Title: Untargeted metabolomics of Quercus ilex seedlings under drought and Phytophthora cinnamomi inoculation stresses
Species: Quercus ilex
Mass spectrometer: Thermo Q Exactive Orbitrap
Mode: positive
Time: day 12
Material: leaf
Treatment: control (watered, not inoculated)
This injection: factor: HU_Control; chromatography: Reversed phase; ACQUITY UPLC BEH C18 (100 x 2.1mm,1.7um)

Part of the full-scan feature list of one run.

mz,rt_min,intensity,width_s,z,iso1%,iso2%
225.182,9.70,1.5e6,2,-,-,-
324.214,9.70,2.3e6,3,1,19,-
401.242,9.71,8.6e6,2,1,22,34
365.265,9.71,4.0e6,2,1,23,-
533.279,9.71,2.5e6,2,1,36,-
379.260,9.71,2.2e6,3,1,21,33
336.229,9.73,1.8e6,3,1,34,-
310.237,9.74,5.5e6,2,1,19,-
107.049,9.74,1.5e6,2,-,-,-
331.166,9.74,1.5e6,2,1,23,-
290.232,9.75,2.6e6,2,1,21,-
231.159,9.75,2.2e6,2,-,-,-
311.161,9.75,1.7e6,2,1,17,-
361.234,9.76,2.1e6,3,1,22,-
247.226,9.76,1.4e6,2,-,-,-
317.208,9.77,2.3e6,3,1,17,-
224.056,9.77,2.5e6,3,1,14,-
284.331,9.78,6.9e6,3,1,20,-
431.255,9.79,1.7e6,5,1,28,-
295.225,9.79,1.6e6,6,1,18,-
318.240,9.79,8.0e6,3,1,21,-
296.258,9.79,1.8e6,3,-,-,-
111.117,9.79,1.5e6,2,-,-,-
199.169,9.80,3.2e6,2,1,13,-
304.248,9.80,1.4e6,3,-,-,-
313.234,9.81,5.4e6,2,1,18,-
310.168,9.81,2.0e6,2,1,17,-
264.172,9.81,1.6e6,2,1,23,-
320.255,9.81,7.4e6,4,1,22,-
280.263,9.81,2.1e6,2,1,19,-
324.214,9.82,3.5e6,3,1,18,-
315.156,9.83,2.9e6,3,1,18,-
497.359,9.83,4.5e6,3,1,30,-
319.224,9.83,4.3e6,3,1,20,-
279.231,9.83,2.8e6,3,1,17,-
357.260,9.83,2.6e6,3,1,19,-
401.287,9.85,1.9e6,2,1,25,-
269.208,9.86,1.9e6,3,1,16,-
311.126,9.86,1.4e6,3,-,-,-
309.203,9.86,8.5e6,2,1,16,-
287.221,9.86,2.0e6,2,1,18,-
318.240,9.87,2.1e6,2,1,18,-
425.214,9.88,7.1e6,2,1,22,-
569.250,9.88,1.4e6,2,1,43,-
647.339,9.89,8.2e6,3,1,34,8
242.284,9.89,1.7e6,3,1,19,-
499.375,9.89,1.6e6,2,1,37,-
393.308,9.91,3.3e6,2,1,20,-
497.310,9.91,2.3e6,2,1,26,-
371.326,9.91,2.2e6,2,1,21,-
694.400,9.92,3.9e6,2,1,41,10
350.175,9.92,2.2e6,3,2,45,-
335.257,9.92,2.0e6,2,1,29,-
405.260,9.92,1.7e6,2,1,26,-
261.221,9.92,1.6e6,2,1,21,-
761.325,9.92,1.4e6,2,1,43,-
402.357,9.92,7.4e6,3,1,27,4
335.219,9.92,1.7e6,2,1,19,-
449.286,9.93,1.4e6,2,1,28,-
322.271,9.94,4.6e6,2,1,21,-
394.328,9.95,1.9e6,2,1,25,-
493.312,9.95,1.6e6,2,1,30,-
537.339,9.95,1.5e6,2,1,28,-
581.365,9.95,1.3e6,2,1,35,-
324.253,9.96,9.9e6,2,1,22,-
107.049,9.96,6.6e6,2,1,9,-
345.182,9.96,4.4e6,2,1,20,-
195.101,9.96,3.2e6,2,1,12,-
149.059,9.96,1.6e6,2,-,-,-
251.164,9.96,2.6e6,2,1,18,-
350.229,9.96,1.3e6,2,1,22,-
483.380,9.98,1.3e6,2,1,40,-
325.162,9.98,3.0e6,2,1,16,-
397.292,9.99,6.7e6,3,1,25,-
591.270,9.99,5.2e6,5,1,40,-
298.274,9.99,2.0e6,4,1,24,-
278.639,10.00,4.7e6,2,2,29,-
280.263,10.00,1.8e6,3,1,21,-
518.323,10.00,1.0e7,3,1,30,6
540.305,10.00,6.0e6,2,1,32,6
104.107,10.00,5.3e6,3,1,6,-
694.400,10.01,2.9e6,2,1,32,-
358.164,10.01,1.0e7,2,2,36,-
250.141,10.01,2.5e6,2,1,12,-
249.182,10.01,1.7e6,2,-,-,-
261.221,10.01,1.4e6,2,-,-,-
322.271,10.02,4.8e6,2,1,20,-
476.276,10.02,3.5e6,2,1,24,-
725.365,10.02,1.9e6,2,1,40,-
498.258,10.02,1.5e6,2,1,23,-
257.615,10.02,1.4e6,2,-,-,-
140.068,10.02,2.2e6,47,-,-,-
319.224,10.02,1.5e6,4,1,18,-
299.258,10.03,6.8e6,2,1,22,-
337.204,10.03,3.0e6,2,1,19,-
343.221,10.03,1.9e6,2,1,16,-
263.236,10.03,1.9e6,2,1,20,-
316.284,10.03,1.7e6,2,1,24,-
691.464,10.03,1.4e6,3,1,44,-
495.343,10.03,8.8e6,2,1,35,-
307.260,10.03,2.0e6,2,1,21,-
228.232,10.04,1.4e6,2,-,-,-
332.255,10.05,2.2e6,2,1,23,-
274.214,10.06,3.4e6,6,1,18,-
252.232,10.06,1.4e6,6,1,17,-
194.115,10.06,3.6e6,2,-,-,-
497.359,10.07,3.2e6,9,1,34,-
307.224,10.07,1.3e6,3,-,-,-
277.137,10.08,1.1e7,2,2,29,-
532.347,10.08,5.3e6,2,1,29,6
553.276,10.08,3.3e6,2,1,29,8
497.310,10.08,2.9e6,2,1,33,-
599.273,10.08,2.2e6,2,1,34,-
335.257,10.08,2.1e6,2,1,20,-
261.221,10.08,1.6e6,2,-,-,-
605.290,10.08,1.4e6,2,1,28,-
363.286,10.09,5.8e6,2,1,25,-
149.023,10.09,3.8e6,26,-,-,-
262.214,10.09,2.9e6,3,1,17,-
240.232,10.09,2.2e6,3,1,17,-
341.304,10.09,1.6e6,2,1,22,-
104.107,10.10,1.0e7,2,1,6,-
518.323,10.10,8.6e6,2,1,29,6
540.305,10.10,5.2e6,2,1,27,5
278.639,10.10,3.7e6,2,2,35,-
483.380,10.10,2.2e6,3,1,33,-
394.328,10.10,2.0e6,2,1,29,-
333.276,10.11,1.4e6,3,1,19,-
476.276,10.12,3.1e6,2,1,25,-
431.255,10.12,1.4e6,4,1,26,-
338.266,10.12,1.4e6,2,-,-,-
321.239,10.12,3.8e6,3,1,21,-
312.362,10.13,4.6e6,3,1,25,-
250.214,10.13,3.8e6,2,1,15,-
228.232,10.13,3.5e6,2,1,13,-
297.239,10.13,2.2e6,8,-,-,-
332.255,10.14,1.4e6,2,-,-,-
423.273,10.16,2.1e6,5,1,29,-
495.343,10.16,9.4e6,2,1,31,-
701.370,10.16,4.8e6,2,1,33,9
359.172,10.16,1.8e6,2,2,33,-
458.310,10.16,1.7e6,4,1,30,-
277.137,10.17,8.7e6,2,2,30,-
532.347,10.17,5.2e6,2,1,29,-
553.276,10.17,2.5e6,3,1,34,-
599.273,10.17,2.3e6,2,1,28,-
605.290,10.17,1.6e6,2,1,22,-
261.221,10.17,1.5e6,2,-,-,-
345.239,10.18,1.0e7,2,1,21,-
305.246,10.18,2.8e6,3,1,26,-
323.255,10.20,5.4e6,2,1,21,-
283.263,10.20,2.3e6,3,1,19,-
331.224,10.20,1.3e6,7,1,20,-
270.315,10.20,3.5e6,3,1,18,-
739.380,10.20,2.6e6,2,1,54,16
477.438,10.21,5.8e6,2,1,27,-
312.184,10.21,5.3e6,2,1,16,-
266.187,10.21,2.2e6,2,1,19,-
381.276,10.22,9.1e6,2,1,26,-
341.283,10.22,1.3e6,2,1,32,-
172.133,10.23,4.2e6,2,1,10,-
430.388,10.23,3.3e6,2,1,29,-
194.115,10.23,2.3e6,2,-,-,-
368.218,10.23,2.0e6,3,1,19,-
316.203,10.24,6.6e6,5,1,23,8
362.199,10.24,2.9e6,2,1,19,-
261.221,10.24,2.7e6,3,1,18,17
371.162,10.24,2.2e6,10,-,-,-
262.214,10.24,2.5e6,2,1,19,-
240.232,10.24,2.0e6,2,-,-,-
701.370,10.25,3.9e6,2,1,36,-
520.339,10.25,2.8e6,2,1,33,-
104.107,10.25,2.2e6,3,-,-,-
542.321,10.25,1.8e6,2,1,30,-
279.646,10.25,1.5e6,2,2,32,-
359.171,10.25,1.4e6,2,2,41,-
384.193,10.25,5.2e6,2,1,24,-
297.239,10.26,2.9e6,4,1,15,-
845.500,10.26,2.5e6,3,1,46,15
369.276,10.26,1.4e6,3,1,23,-
478.292,10.26,1.4e6,2,1,27,-
477.333,10.28,2.6e6,2,1,32,-
263.198,10.28,1.5e6,2,-,-,-
288.229,10.28,1.3e6,3,-,-,-
341.266,10.29,7.0e6,3,1,19,-
125.986,10.29,9.1e6,43,-,-,-
385.292,10.29,8.6e6,3,1,21,4
497.359,10.29,5.2e6,3,1,35,-
380.336,10.29,1.5e6,3,-,-,-
429.318,10.30,9.2e6,3,1,28,4
473.344,10.30,6.3e6,3,1,25,-
468.388,10.30,2.5e6,3,1,26,-
512.415,10.30,2.2e6,3,1,30,-
353.267,10.30,2.0e6,2,1,26,-
424.362,10.30,1.7e6,3,1,26,-
517.370,10.31,3.6e6,4,1,29,-
556.441,10.31,1.3e6,3,1,31,-
539.318,10.32,9.4e6,2,1,29,5
311.255,10.32,6.8e6,8,1,21,-
278.145,10.32,1.7e6,2,-,-,-
